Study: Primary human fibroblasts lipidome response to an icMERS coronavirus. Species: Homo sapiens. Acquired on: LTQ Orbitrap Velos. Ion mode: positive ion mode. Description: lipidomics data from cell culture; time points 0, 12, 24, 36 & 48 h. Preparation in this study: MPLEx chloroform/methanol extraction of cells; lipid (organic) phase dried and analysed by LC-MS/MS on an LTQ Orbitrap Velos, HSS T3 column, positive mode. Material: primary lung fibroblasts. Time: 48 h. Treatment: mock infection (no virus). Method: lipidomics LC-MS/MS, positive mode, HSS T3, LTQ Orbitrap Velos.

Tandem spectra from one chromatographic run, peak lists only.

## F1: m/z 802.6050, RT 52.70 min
peak_mz <- c(95.0853, 109.1012, 124.9998, 146.9817, 184.0733, 185.0768, 313.2746, 444.2188, 597.4847, 619.4683)
relInt <- c(3, 2, 8, 40, 100, 2, 3, 9, 4, 19)

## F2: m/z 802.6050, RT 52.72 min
peak_mz <- c(184.0576, 603.6920, 617.1656, 617.8067, 619.6154, 620.5976, 742.7047, 743.6390, 744.7082, 784.6714)
relInt <- c(7, 11, 3, 31, 18, 3, 3, 100, 81, 3)

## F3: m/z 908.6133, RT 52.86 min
peak_mz <- c(283.3110, 340.3877, 389.1810, 629.7493, 649.6295, 777.7713, 832.7543, 849.6957, 850.8065, 891.0422)
relInt <- c(15, 100, 23, 24, 14, 22, 15, 20, 40, 44)

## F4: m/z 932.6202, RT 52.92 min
peak_mz <- c(287.0577, 629.7856, 649.4654, 655.6659, 731.7044, 770.4216, 873.0670, 874.7850, 914.8770, 915.7744)
relInt <- c(100, 16, 18, 22, 36, 14, 35, 40, 39, 62)

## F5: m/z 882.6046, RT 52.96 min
peak_mz <- c(184.0296, 475.3743, 559.5264, 795.6281, 806.7758, 822.7965, 824.0046, 824.8272, 864.6872, 865.6492)
relInt <- c(100, 13, 12, 16, 16, 15, 15, 34, 71, 18)

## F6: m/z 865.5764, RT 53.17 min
peak_mz <- c(183.9760, 544.5307, 606.8660, 680.7675, 681.7488, 683.7960, 806.6906, 807.7816, 808.6202, 848.9011)
relInt <- c(15, 11, 17, 9, 100, 12, 16, 18, 15, 11)

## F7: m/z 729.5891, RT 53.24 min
peak_mz <- c(184.0027, 524.5728, 545.5450, 546.5701, 669.5148, 670.5290, 671.4716, 711.7204)
relInt <- c(100, 2, 2, 7, 5, 70, 2, 15)

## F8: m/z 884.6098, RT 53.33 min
peak_mz <- c(184.0699, 262.0667, 635.2614, 699.6482, 743.6441, 797.6171, 851.1002, 856.6575, 867.0136, 875.1364)
relInt <- c(87, 68, 23, 32, 35, 100, 23, 29, 54, 27)

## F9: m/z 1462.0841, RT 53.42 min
peak_mz <- c(706.6660, 720.6784, 730.6573, 732.7451, 756.6663, 770.7249, 791.7803, 889.8047, 939.7388, 1403.1527)
relInt <- c(86, 12, 1, 2, 100, 14, 1, 5, 6, 5)

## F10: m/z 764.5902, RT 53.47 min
peak_mz <- c(95.0852, 109.1011, 119.0853, 121.1012, 184.0733, 337.2738, 339.2889, 579.5277, 623.5035, 666.4606)
relInt <- c(4, 3, 3, 3, 100, 5, 10, 3, 28, 3)

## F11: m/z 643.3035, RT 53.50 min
peak_mz <- c(267.2292, 268.2360, 269.2499, 285.3129, 340.0145, 341.1769, 341.9961, 359.3285, 625.3736, 626.3004)
relInt <- c(40, 15, 15, 5, 6, 13, 13, 10, 19, 100)

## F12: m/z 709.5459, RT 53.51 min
peak_mz <- c(124.9997, 184.0734, 185.0768, 186.0776, 187.0812)
relInt <- c(3, 100, 34, 24, 3)
